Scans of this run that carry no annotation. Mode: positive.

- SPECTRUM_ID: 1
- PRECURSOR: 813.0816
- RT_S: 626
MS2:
mz: 629.5499, i: 1.00
mz: 810.5901, i: 1.00
mz: 630.5502, i: 0.86
mz: 215.1459, i: 0.73
mz: 186.1258, i: 0.55
mz: 357.7739, i: 0.45
mz: 185.1264, i: 0.44
mz: 810.5176, i: 0.40
mz: 376.2807, i: 0.39
mz: 811.5344, i: 0.38
mz: 175.1393, i: 0.37
mz: 810.6427, i: 0.36
mz: 227.1544, i: 0.36
mz: 208.0010, i: 0.35
mz: 184.0685, i: 0.35
mz: 293.2034, i: 0.32
mz: 365.2156, i: 0.32
mz: 209.0050, i: 0.32

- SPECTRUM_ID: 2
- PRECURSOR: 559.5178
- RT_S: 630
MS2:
mz: 559.5163, i: 1.00
mz: 557.3663, i: 0.14
mz: 557.5079, i: 0.11
mz: 516.9940, i: 0.09
mz: 417.3901, i: 0.09
mz: 84.0464, i: 0.09
mz: 158.9672, i: 0.08
mz: 284.8211, i: 0.08
mz: 385.1546, i: 0.08
mz: 87.0413, i: 0.08
mz: 205.1575, i: 0.08
mz: 289.1869, i: 0.08
mz: 532.9435, i: 0.08
mz: 359.1624, i: 0.07
mz: 291.2289, i: 0.07
mz: 412.2766, i: 0.07
mz: 115.0758, i: 0.07
mz: 328.8631, i: 0.07

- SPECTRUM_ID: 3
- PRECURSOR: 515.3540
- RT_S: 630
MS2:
mz: 515.3599, i: 1.00
mz: 513.4117, i: 0.23
mz: 97.1010, i: 0.18
mz: 229.7984, i: 0.18
mz: 256.2676, i: 0.17
mz: 226.9057, i: 0.16
mz: 469.4096, i: 0.16
mz: 366.1656, i: 0.16
mz: 132.1062, i: 0.15
mz: 309.1011, i: 0.15
mz: 469.3045, i: 0.15
mz: 441.1853, i: 0.14
mz: 473.2782, i: 0.14
mz: 239.2809, i: 0.14
mz: 373.2749, i: 0.14
mz: 104.1083, i: 0.13
mz: 513.2133, i: 0.13
mz: 158.9647, i: 0.13

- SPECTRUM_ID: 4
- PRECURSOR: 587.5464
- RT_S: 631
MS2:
mz: 587.5460, i: 1.00
mz: 177.1249, i: 0.10
mz: 585.4349, i: 0.10
mz: 154.0732, i: 0.09
mz: 585.4763, i: 0.08
mz: 360.9387, i: 0.08
mz: 101.0600, i: 0.08
mz: 316.7595, i: 0.08
mz: 544.3707, i: 0.08
mz: 139.0774, i: 0.07
mz: 445.3324, i: 0.07
mz: 311.2574, i: 0.07
mz: 387.2599, i: 0.07
mz: 323.0597, i: 0.06
mz: 549.3679, i: 0.06
mz: 191.0912, i: 0.06
mz: 283.2578, i: 0.06
mz: 200.9510, i: 0.06

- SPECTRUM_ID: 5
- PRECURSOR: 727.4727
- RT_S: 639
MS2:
mz: 339.2892, i: 1.00
mz: 340.2959, i: 0.24
mz: 589.5608, i: 0.22
mz: 390.2769, i: 0.21
mz: 725.5214, i: 0.20
mz: 392.2910, i: 0.19
mz: 145.0850, i: 0.17
mz: 587.5413, i: 0.15
mz: 391.2758, i: 0.14
mz: 671.6107, i: 0.13
mz: 685.4376, i: 0.11
mz: 307.3041, i: 0.11
mz: 235.1540, i: 0.10
mz: 312.3355, i: 0.10
mz: 157.0982, i: 0.10
mz: 365.2998, i: 0.10
mz: 306.2888, i: 0.09
mz: 313.2460, i: 0.09

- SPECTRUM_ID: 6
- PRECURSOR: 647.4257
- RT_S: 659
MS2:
mz: 264.2696, i: 1.00
mz: 647.4302, i: 0.56
mz: 282.2838, i: 0.25
mz: 630.6421, i: 0.21
mz: 245.2430, i: 0.17
mz: 97.0658, i: 0.16
mz: 90.9814, i: 0.16
mz: 95.0881, i: 0.16
mz: 265.2792, i: 0.16
mz: 627.0568, i: 0.16
mz: 349.1299, i: 0.15
mz: 327.1424, i: 0.14
mz: 158.9573, i: 0.14
mz: 253.2892, i: 0.14
mz: 101.0961, i: 0.13
mz: 252.2670, i: 0.13
mz: 346.2166, i: 0.13
mz: 254.8327, i: 0.13

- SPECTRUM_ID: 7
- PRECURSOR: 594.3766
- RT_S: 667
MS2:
mz: 594.3753, i: 1.00
mz: 435.3412, i: 0.67
mz: 336.2716, i: 0.63
mz: 331.1154, i: 0.54
mz: 172.0805, i: 0.53
mz: 591.3449, i: 0.34
mz: 337.2671, i: 0.25
mz: 548.3885, i: 0.21
mz: 332.1213, i: 0.18
mz: 592.3486, i: 0.16
mz: 592.4397, i: 0.15
mz: 462.3449, i: 0.15
mz: 351.7382, i: 0.14
mz: 138.0937, i: 0.13
mz: 218.1553, i: 0.13
mz: 266.1702, i: 0.13
mz: 313.1044, i: 0.13
mz: 102.0095, i: 0.12

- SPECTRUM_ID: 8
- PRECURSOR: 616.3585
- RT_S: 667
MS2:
mz: 616.3574, i: 1.00
mz: 570.3638, i: 0.23
mz: 237.1118, i: 0.16
mz: 176.0650, i: 0.14
mz: 273.2049, i: 0.14
mz: 580.4294, i: 0.13
mz: 237.0751, i: 0.13
mz: 435.7989, i: 0.13
mz: 282.9502, i: 0.12
mz: 573.3605, i: 0.12
mz: 260.9135, i: 0.12
mz: 569.3339, i: 0.11
mz: 336.3090, i: 0.11
mz: 573.2918, i: 0.11
mz: 178.0150, i: 0.11
mz: 215.1564, i: 0.11
mz: 226.9385, i: 0.11
mz: 288.9401, i: 0.11

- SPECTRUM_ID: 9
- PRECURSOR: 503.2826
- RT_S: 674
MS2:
mz: 503.2807, i: 1.00
mz: 120.9664, i: 0.16
mz: 501.2283, i: 0.15
mz: 248.9235, i: 0.14
mz: 501.1971, i: 0.14
mz: 339.2864, i: 0.13
mz: 458.2994, i: 0.13
mz: 199.0001, i: 0.13
mz: 199.1151, i: 0.12
mz: 168.0713, i: 0.11
mz: 346.9377, i: 0.11
mz: 399.2543, i: 0.11
mz: 433.8089, i: 0.11
mz: 134.0184, i: 0.10
mz: 412.2762, i: 0.10
mz: 501.3322, i: 0.10
mz: 389.1829, i: 0.10
mz: 457.2742, i: 0.10

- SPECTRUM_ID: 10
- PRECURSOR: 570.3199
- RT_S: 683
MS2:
mz: 570.3163, i: 1.00
mz: 172.0814, i: 0.50
mz: 154.0682, i: 0.35
mz: 296.2473, i: 0.23
mz: 349.0915, i: 0.21
mz: 524.3383, i: 0.19
mz: 559.5205, i: 0.18
mz: 273.0736, i: 0.18
mz: 561.3187, i: 0.17
mz: 257.0786, i: 0.17
mz: 341.2617, i: 0.16
mz: 253.0817, i: 0.16
mz: 299.3104, i: 0.15
mz: 284.2981, i: 0.15
mz: 347.1000, i: 0.14
mz: 226.0800, i: 0.14
mz: 123.0061, i: 0.13
mz: 115.0736, i: 0.13

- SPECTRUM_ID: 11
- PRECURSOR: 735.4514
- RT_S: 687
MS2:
mz: 184.0735, i: 1.00
mz: 735.4506, i: 0.28
mz: 226.9570, i: 0.17
mz: 732.4208, i: 0.16
mz: 679.4094, i: 0.15
mz: 671.4793, i: 0.15
mz: 229.1533, i: 0.15
mz: 733.4702, i: 0.15
mz: 705.4629, i: 0.14
mz: 568.8629, i: 0.13
mz: 317.1976, i: 0.12
mz: 335.1790, i: 0.12
mz: 421.2273, i: 0.11
mz: 733.5994, i: 0.11
mz: 695.5037, i: 0.11
mz: 362.9195, i: 0.11
mz: 533.0015, i: 0.11
mz: 696.4949, i: 0.11

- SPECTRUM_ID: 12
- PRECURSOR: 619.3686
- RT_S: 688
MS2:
mz: 619.3657, i: 1.00
mz: 616.5916, i: 0.16
mz: 216.9362, i: 0.14
mz: 313.0354, i: 0.14
mz: 80.9485, i: 0.14
mz: 578.3781, i: 0.14
mz: 342.3664, i: 0.13
mz: 310.9989, i: 0.12
mz: 617.3674, i: 0.12
mz: 301.2159, i: 0.12
mz: 176.0582, i: 0.12
mz: 505.0198, i: 0.12
mz: 449.2014, i: 0.11
mz: 516.3127, i: 0.11
mz: 128.9520, i: 0.10
mz: 283.2753, i: 0.10
mz: 617.4388, i: 0.10
mz: 616.5049, i: 0.10

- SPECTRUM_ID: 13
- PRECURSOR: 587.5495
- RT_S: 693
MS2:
mz: 587.5491, i: 1.00
mz: 443.3471, i: 0.13
mz: 364.1073, i: 0.12
mz: 565.3718, i: 0.11
mz: 119.0070, i: 0.11
mz: 533.8440, i: 0.10
mz: 575.4174, i: 0.10
mz: 341.1828, i: 0.10
mz: 342.9144, i: 0.10
mz: 568.8559, i: 0.10
mz: 228.9981, i: 0.10
mz: 451.1327, i: 0.09
mz: 572.3983, i: 0.09
mz: 282.2722, i: 0.08
mz: 285.8134, i: 0.08
mz: 80.9520, i: 0.08
mz: 478.0068, i: 0.08
mz: 132.9851, i: 0.08

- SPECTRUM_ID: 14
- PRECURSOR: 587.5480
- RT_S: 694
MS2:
mz: 587.5464, i: 1.00
mz: 385.2285, i: 0.17
mz: 242.2789, i: 0.16
mz: 149.1388, i: 0.14
mz: 536.8602, i: 0.14
mz: 543.3740, i: 0.14
mz: 323.9464, i: 0.13
mz: 255.2356, i: 0.12
mz: 387.1796, i: 0.12
mz: 81.0717, i: 0.12
mz: 230.9840, i: 0.12
mz: 160.0341, i: 0.11
mz: 547.0129, i: 0.11
mz: 132.9872, i: 0.11
mz: 90.9832, i: 0.10
mz: 244.8414, i: 0.10
mz: 300.3118, i: 0.10
mz: 585.9113, i: 0.10

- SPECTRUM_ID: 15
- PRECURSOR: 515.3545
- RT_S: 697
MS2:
mz: 515.3569, i: 1.00
mz: 469.3159, i: 0.30
mz: 434.9747, i: 0.22
mz: 513.4668, i: 0.18
mz: 134.0212, i: 0.16
mz: 181.9463, i: 0.16
mz: 283.2666, i: 0.16
mz: 163.9027, i: 0.16
mz: 415.7886, i: 0.16
mz: 82.0720, i: 0.15
mz: 184.8915, i: 0.15
mz: 203.0933, i: 0.15
mz: 218.1060, i: 0.15
mz: 265.0177, i: 0.15
mz: 411.2793, i: 0.14
mz: 301.2091, i: 0.14
mz: 258.2655, i: 0.13
mz: 172.9780, i: 0.13

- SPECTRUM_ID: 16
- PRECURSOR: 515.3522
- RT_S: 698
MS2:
mz: 515.3536, i: 1.00
mz: 183.9057, i: 0.14
mz: 116.0394, i: 0.13
mz: 353.2421, i: 0.13
mz: 413.9653, i: 0.12
mz: 318.7936, i: 0.11
mz: 512.3397, i: 0.11
mz: 285.2721, i: 0.11
mz: 244.2943, i: 0.11
mz: 336.7976, i: 0.11
mz: 451.0179, i: 0.11
mz: 82.0249, i: 0.10
mz: 281.8611, i: 0.10
mz: 185.1126, i: 0.10
mz: 288.1736, i: 0.10
mz: 454.1133, i: 0.10
mz: 283.2645, i: 0.10
mz: 469.3035, i: 0.10

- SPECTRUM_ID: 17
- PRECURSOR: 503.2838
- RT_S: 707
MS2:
mz: 503.2843, i: 1.00
mz: 457.2807, i: 0.15
mz: 216.9241, i: 0.13
mz: 438.1969, i: 0.12
mz: 126.0317, i: 0.11
mz: 241.1048, i: 0.11
mz: 278.0664, i: 0.11
mz: 501.1845, i: 0.11
mz: 90.9795, i: 0.11
mz: 80.9466, i: 0.10
mz: 107.9646, i: 0.10
mz: 241.0400, i: 0.10
mz: 338.0577, i: 0.10
mz: 184.8911, i: 0.09
mz: 334.9146, i: 0.09
mz: 459.2880, i: 0.09
mz: 465.1729, i: 0.09
mz: 485.0204, i: 0.08

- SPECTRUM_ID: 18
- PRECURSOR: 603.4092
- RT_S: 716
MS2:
mz: 603.4073, i: 1.00
mz: 547.5481, i: 0.36
mz: 560.3263, i: 0.36
mz: 206.8122, i: 0.35
mz: 148.9836, i: 0.35
mz: 601.3892, i: 0.31
mz: 277.0264, i: 0.30
mz: 90.9738, i: 0.29
mz: 601.5220, i: 0.29
mz: 367.9137, i: 0.29
mz: 424.9944, i: 0.28
mz: 601.3126, i: 0.27
mz: 411.7722, i: 0.26
mz: 327.0416, i: 0.26
mz: 353.8179, i: 0.26
mz: 234.9375, i: 0.25
mz: 601.4637, i: 0.25
mz: 216.9298, i: 0.25

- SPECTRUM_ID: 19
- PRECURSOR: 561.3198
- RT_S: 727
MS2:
mz: 559.5128, i: 1.00
mz: 561.3213, i: 0.90
mz: 559.3798, i: 0.41
mz: 515.3134, i: 0.27
mz: 516.3277, i: 0.18
mz: 559.4597, i: 0.18
mz: 286.9826, i: 0.14
mz: 158.9627, i: 0.14
mz: 222.9724, i: 0.13
mz: 188.0390, i: 0.12
mz: 226.9516, i: 0.12
mz: 227.9570, i: 0.12
mz: 379.1493, i: 0.12
mz: 133.9743, i: 0.11
mz: 306.8220, i: 0.11
mz: 321.2818, i: 0.11
mz: 490.6601, i: 0.11
mz: 505.2312, i: 0.11

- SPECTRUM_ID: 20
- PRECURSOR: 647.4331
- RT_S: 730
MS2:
mz: 647.4370, i: 1.00
mz: 176.0686, i: 0.24
mz: 520.5804, i: 0.22
mz: 568.8796, i: 0.21
mz: 282.3156, i: 0.20
mz: 162.0221, i: 0.18
mz: 108.9459, i: 0.17
mz: 241.0433, i: 0.17
mz: 538.5840, i: 0.17
mz: 145.0958, i: 0.17
mz: 506.3604, i: 0.16
mz: 108.0556, i: 0.16
mz: 216.9272, i: 0.16
mz: 264.2736, i: 0.15
mz: 371.1584, i: 0.15
mz: 218.9256, i: 0.14
mz: 311.1739, i: 0.14
mz: 346.9311, i: 0.14

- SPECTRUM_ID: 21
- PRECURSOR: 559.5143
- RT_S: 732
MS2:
mz: 559.5155, i: 1.00
mz: 457.2945, i: 0.24
mz: 201.0800, i: 0.18
mz: 172.0291, i: 0.18
mz: 449.9279, i: 0.17
mz: 370.1500, i: 0.17
mz: 158.9616, i: 0.16
mz: 515.2984, i: 0.16
mz: 362.0488, i: 0.15
mz: 90.9734, i: 0.15
mz: 504.4988, i: 0.14
mz: 521.9258, i: 0.14
mz: 557.4689, i: 0.14
mz: 190.0314, i: 0.14
mz: 507.3246, i: 0.14
mz: 285.9733, i: 0.13
mz: 362.2228, i: 0.13
mz: 216.9203, i: 0.13

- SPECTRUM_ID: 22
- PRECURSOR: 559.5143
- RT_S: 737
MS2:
mz: 559.5172, i: 1.00
mz: 557.4991, i: 0.15
mz: 206.1404, i: 0.11
mz: 557.3536, i: 0.11
mz: 260.1460, i: 0.10
mz: 424.4240, i: 0.09
mz: 235.1990, i: 0.09
mz: 321.0685, i: 0.08
mz: 66.0117, i: 0.08
mz: 92.0346, i: 0.08
mz: 223.8969, i: 0.08
mz: 386.2155, i: 0.07
mz: 387.0050, i: 0.07
mz: 449.0266, i: 0.07
mz: 425.7642, i: 0.07
mz: 477.1666, i: 0.07
mz: 433.1833, i: 0.07
mz: 216.9147, i: 0.06

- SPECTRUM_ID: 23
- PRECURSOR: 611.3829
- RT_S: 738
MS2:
mz: 609.4110, i: 1.00
mz: 611.3890, i: 0.49
mz: 341.8828, i: 0.22
mz: 566.5594, i: 0.20
mz: 200.1200, i: 0.19
mz: 242.9253, i: 0.19
mz: 609.3310, i: 0.19
mz: 355.2802, i: 0.18
mz: 474.1530, i: 0.18
mz: 116.0798, i: 0.17
mz: 216.9262, i: 0.17
mz: 342.8686, i: 0.17
mz: 158.9642, i: 0.17
mz: 553.2871, i: 0.15
mz: 203.1254, i: 0.15
mz: 226.9484, i: 0.15
mz: 379.0140, i: 0.14
mz: 326.3255, i: 0.14

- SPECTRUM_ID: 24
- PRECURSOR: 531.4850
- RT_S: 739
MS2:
mz: 531.4830, i: 1.00
mz: 90.9774, i: 0.17
mz: 483.7716, i: 0.11
mz: 226.9490, i: 0.11
mz: 158.9601, i: 0.11
mz: 361.1643, i: 0.10
mz: 325.8947, i: 0.09
mz: 397.7976, i: 0.09
mz: 278.8979, i: 0.09
mz: 227.0277, i: 0.08
mz: 283.2637, i: 0.08
mz: 162.0492, i: 0.08
mz: 368.3319, i: 0.08
mz: 367.3102, i: 0.07
mz: 529.4214, i: 0.07
mz: 152.9003, i: 0.07
mz: 495.0114, i: 0.07
mz: 363.7984, i: 0.07

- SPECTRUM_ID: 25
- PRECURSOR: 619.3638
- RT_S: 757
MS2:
mz: 619.3604, i: 1.00
mz: 216.9203, i: 0.24
mz: 617.4000, i: 0.20
mz: 158.9617, i: 0.17
mz: 168.0838, i: 0.17
mz: 113.1282, i: 0.15
mz: 465.0038, i: 0.14
mz: 537.4068, i: 0.14
mz: 285.1067, i: 0.13
mz: 284.8114, i: 0.13
mz: 349.0208, i: 0.13
mz: 486.8413, i: 0.13
mz: 318.2072, i: 0.12
mz: 569.8254, i: 0.12
mz: 573.3607, i: 0.12
mz: 516.2962, i: 0.12
mz: 242.2812, i: 0.11
mz: 578.9916, i: 0.11

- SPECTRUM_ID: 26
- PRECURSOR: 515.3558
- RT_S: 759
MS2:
mz: 515.3566, i: 1.00
mz: 283.2654, i: 0.32
mz: 513.5186, i: 0.26
mz: 158.9627, i: 0.22
mz: 256.2804, i: 0.19
mz: 257.2644, i: 0.18
mz: 177.0699, i: 0.14
mz: 254.0501, i: 0.14
mz: 246.9587, i: 0.14
mz: 312.2975, i: 0.13
mz: 381.7963, i: 0.13
mz: 301.7994, i: 0.13
mz: 229.1095, i: 0.13
mz: 286.9711, i: 0.13
mz: 253.8759, i: 0.12
mz: 258.9273, i: 0.12
mz: 206.1187, i: 0.12
mz: 469.3221, i: 0.12

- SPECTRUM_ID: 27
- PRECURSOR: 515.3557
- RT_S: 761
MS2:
mz: 515.3557, i: 1.00
mz: 469.3184, i: 0.24
mz: 283.2620, i: 0.18
mz: 283.3319, i: 0.17
mz: 513.4001, i: 0.16
mz: 275.2762, i: 0.16
mz: 257.2696, i: 0.16
mz: 107.9668, i: 0.15
mz: 90.9784, i: 0.14
mz: 341.9178, i: 0.14
mz: 512.0261, i: 0.14
mz: 336.8094, i: 0.13
mz: 228.8446, i: 0.13
mz: 106.9509, i: 0.12
mz: 325.9898, i: 0.12
mz: 513.4957, i: 0.12
mz: 184.8902, i: 0.11
mz: 191.1412, i: 0.11

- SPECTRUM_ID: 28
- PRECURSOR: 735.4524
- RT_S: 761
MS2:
mz: 735.4496, i: 1.00
mz: 226.9500, i: 0.20
mz: 483.5775, i: 0.15
mz: 229.1333, i: 0.15
mz: 531.3212, i: 0.14
mz: 184.1086, i: 0.14
mz: 242.2888, i: 0.14
mz: 497.0197, i: 0.13
mz: 120.9689, i: 0.13
mz: 336.9235, i: 0.13
mz: 362.9268, i: 0.13
mz: 291.7351, i: 0.12
mz: 158.9649, i: 0.12
mz: 617.4232, i: 0.12
mz: 417.2447, i: 0.12
mz: 140.9713, i: 0.11
mz: 532.3206, i: 0.11
mz: 309.2974, i: 0.11

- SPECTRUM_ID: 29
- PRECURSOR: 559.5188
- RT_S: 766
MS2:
mz: 559.5226, i: 1.00
mz: 357.1586, i: 0.32
mz: 218.9202, i: 0.24
mz: 156.9542, i: 0.23
mz: 456.4948, i: 0.23
mz: 120.9932, i: 0.22
mz: 425.0042, i: 0.22
mz: 457.2715, i: 0.22
mz: 524.3211, i: 0.22
mz: 118.9617, i: 0.21
mz: 375.0758, i: 0.21
mz: 515.3206, i: 0.21
mz: 216.0298, i: 0.21
mz: 239.1711, i: 0.21
mz: 387.2420, i: 0.21
mz: 557.7138, i: 0.21
mz: 224.1422, i: 0.20
mz: 441.0575, i: 0.20

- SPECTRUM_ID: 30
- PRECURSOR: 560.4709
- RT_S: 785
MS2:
mz: 515.3201, i: 1.00
mz: 558.4054, i: 0.73
mz: 139.0795, i: 0.71
mz: 158.9593, i: 0.67
mz: 184.0725, i: 0.64
mz: 220.9678, i: 0.64
mz: 269.1095, i: 0.63
mz: 358.9431, i: 0.60
mz: 359.1955, i: 0.60
mz: 516.3212, i: 0.58
mz: 549.4928, i: 0.57
mz: 357.1385, i: 0.56
mz: 536.8592, i: 0.55
mz: 373.2625, i: 0.52
mz: 520.9642, i: 0.52
mz: 387.2358, i: 0.50
mz: 469.3115, i: 0.48
mz: 558.3632, i: 0.48

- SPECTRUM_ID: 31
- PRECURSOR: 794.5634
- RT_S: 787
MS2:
mz: 120.9639, i: 1.00
mz: 791.5582, i: 0.99
mz: 653.5677, i: 0.75
mz: 164.0077, i: 0.73
mz: 632.5579, i: 0.65
mz: 791.5210, i: 0.61
mz: 794.5677, i: 0.57
mz: 95.0878, i: 0.53
mz: 265.2654, i: 0.52
mz: 176.0678, i: 0.51
mz: 460.3093, i: 0.50
mz: 618.3885, i: 0.47
mz: 175.1327, i: 0.46
mz: 605.5547, i: 0.46
mz: 606.5638, i: 0.46
mz: 291.2178, i: 0.44
mz: 598.9684, i: 0.44
mz: 145.9965, i: 0.42

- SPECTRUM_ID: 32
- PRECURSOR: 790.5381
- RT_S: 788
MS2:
mz: 184.0740, i: 1.00
mz: 790.5291, i: 0.52
mz: 605.5503, i: 0.32
mz: 603.5240, i: 0.19
mz: 788.6078, i: 0.16
mz: 185.0742, i: 0.15
mz: 604.5375, i: 0.14
mz: 120.9708, i: 0.14
mz: 721.4463, i: 0.13
mz: 109.0993, i: 0.12
mz: 653.5375, i: 0.12
mz: 607.5605, i: 0.11
mz: 496.1413, i: 0.11
mz: 506.3192, i: 0.11
mz: 606.5673, i: 0.10
mz: 276.1864, i: 0.10
mz: 705.5016, i: 0.10
mz: 784.7277, i: 0.10

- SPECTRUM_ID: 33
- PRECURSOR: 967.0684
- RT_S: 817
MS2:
mz: 922.0012, i: 1.00
mz: 963.7621, i: 0.19
mz: 844.6089, i: 0.18
mz: 706.7423, i: 0.17
mz: 934.2954, i: 0.16
mz: 175.0067, i: 0.15
mz: 248.9001, i: 0.15
mz: 838.8014, i: 0.15
mz: 211.9606, i: 0.14
mz: 270.9029, i: 0.14
mz: 609.3079, i: 0.14
mz: 946.2546, i: 0.13
mz: 170.8634, i: 0.13
mz: 362.8405, i: 0.13
mz: 468.7630, i: 0.13
mz: 159.9736, i: 0.12
mz: 396.8633, i: 0.12
mz: 947.0620, i: 0.12

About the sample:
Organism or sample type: Mus musculus
Instrument: maXis
This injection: genotype: specific pathogen free; method: extraction ethanol-water (9:1); C18 positive ESI; extract: ethanol-water (9:1); health: healthy; sex: female
Study: 3D Germ Free and Specific Pathogen Free Mice
